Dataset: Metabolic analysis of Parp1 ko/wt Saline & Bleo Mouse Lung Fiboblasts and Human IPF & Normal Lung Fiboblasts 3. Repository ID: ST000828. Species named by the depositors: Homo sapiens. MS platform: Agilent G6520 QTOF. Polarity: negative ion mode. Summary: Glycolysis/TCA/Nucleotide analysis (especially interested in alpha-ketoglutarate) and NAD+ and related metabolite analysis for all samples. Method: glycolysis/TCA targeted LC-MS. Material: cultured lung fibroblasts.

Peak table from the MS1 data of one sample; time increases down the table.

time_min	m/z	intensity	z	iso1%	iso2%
5.71	317.115	5.6e2	-	-	-
5.73	274.053	5.9e2	-	-	-
5.75	176.989	1.1e3	-	-	-
5.75	1034.991	8.1e2	-	-	-
5.76	131.089	7.9e2	-	-	-
5.76	150.931	7.6e2	-	-	-
5.76	263.052	7.4e2	-	-	-
5.80	296.136	1.4e3	-	-	-
5.80	121.034	1.2e3	-	-	-
5.80	310.167	8.0e2	-	-	-
5.80	151.050	7.2e2	-	-	-
5.80	999.013	6.1e2	-	-	-
5.80	250.040	5.6e2	-	-	-
5.81	209.089	1.3e3	-	-	-
5.85	208.071	1.4e3	-	-	-
5.85	242.172	8.1e2	-	-	-
5.85	152.933	5.6e2	-	-	-
5.86	235.181	9.9e2	-	-	-
5.86	969.002	8.4e2	-	-	-
5.86	131.087	8.0e2	-	-	-
5.88	171.101	9.1e2	-	-	-
5.88	279.231	8.9e2	-	-	-
5.88	305.245	7.8e2	-	-	-
5.88	383.144	5.6e2	-	-	-
5.90	121.031	1.3e3	-	-	-
5.90	271.227	1.0e3	-	-	-
5.90	269.246	8.9e2	-	-	-
5.90	1008.009	8.5e2	-	-	-
5.90	481.964	7.7e2	-	-	-
5.90	318.060	7.4e2	-	-	-
5.90	211.064	7.0e2	-	-	-
5.90	168.064	6.6e2	-	-	-
5.91	176.042	1.1e3	-	-	-
5.91	603.955	6.0e2	-	-	-
5.95	216.033	1.0e3	-	-	-
5.96	482.168	1.3e3	-	-	-
5.96	136.892	8.0e2	-	-	-
5.98	344.133	1.2e3	-	-	-
5.98	329.148	7.9e2	-	-	-
6.00	383.141	6.4e2	-	-	-
6.01	345.084	6.2e2	-	-	-
6.03	345.134	6.8e2	-	-	-
6.03	238.081	6.7e2	-	-	-
6.03	215.163	6.4e2	-	-	-
6.05	1008.000	1.0e3	1	30	-
6.05	142.019	6.7e2	-	-	-
6.05	969.002	6.1e2	-	-	-
6.08	225.076	8.2e2	-	-	-
6.08	318.062	7.6e2	-	-	-
6.08	131.089	6.9e2	-	-	-
6.08	158.129	6.3e2	-	-	-
6.10	299.003	8.0e2	-	-	-
6.10	593.975	7.5e2	-	-	-
6.10	113.022	7.5e2	-	-	-
6.10	150.935	7.4e2	-	-	-
6.10	225.080	7.0e2	-	-	-
6.11	482.171	8.1e2	-	-	-
6.13	785.977	1.4e3	-	-	-
6.13	935.963	1.1e3	-	-	-
6.13	263.050	9.1e2	-	-	-
6.13	379.084	7.9e2	-	-	-
6.13	329.151	7.4e2	-	-	-
6.15	271.225	7.9e2	-	-	-
6.16	262.060	6.5e2	-	-	-
6.18	279.230	8.0e2	-	-	-
6.19	150.040	1.1e3	-	-	-
6.19	177.040	8.4e2	-	-	-
6.19	151.048	7.7e2	-	-	-
6.19	294.178	6.5e2	-	-	-
6.21	136.890	1.1e3	-	-	-
6.24	248.046	8.8e2	-	-	-
6.26	176.986	1.1e3	-	-	-
6.26	246.071	6.2e2	-	-	-
6.28	897.017	8.6e2	-	-	-
6.28	238.085	5.7e2	-	-	-
6.28	339.030	5.6e2	-	-	-
6.29	213.964	6.3e2	-	-	-
6.31	796.014	8.7e2	-	-	-
6.31	1031.008	8.4e2	-	-	-
6.31	243.077	8.0e2	-	-	-
6.31	707.992	6.2e2	-	-	-
6.33	698.616	6.8e2	-	-	-
6.33	376.145	6.4e2	-	-	-
6.33	271.228	6.0e2	-	-	-
6.33	209.151	5.6e2	-	-	-
6.34	305.018	1.1e3	-	-	-
6.34	208.935	7.2e2	-	-	-
6.34	482.178	6.1e2	-	-	-
6.36	1008.008	1.1e3	-	-	-
6.36	242.171	6.8e2	-	-	-
6.38	216.036	7.0e2	-	-	-
6.38	757.978	6.6e2	-	-	-
6.39	303.230	1.1e3	-	-	-
6.39	269.247	8.4e2	-	-	-
6.39	715.977	7.5e2	-	-	-
6.41	423.091	5.6e2	-	-	-
6.43	138.019	1.3e3	-	-	-
6.43	271.083	6.7e2	-	-	-
6.43	345.088	6.0e2	-	-	-
6.44	199.006	9.3e2	-	-	-
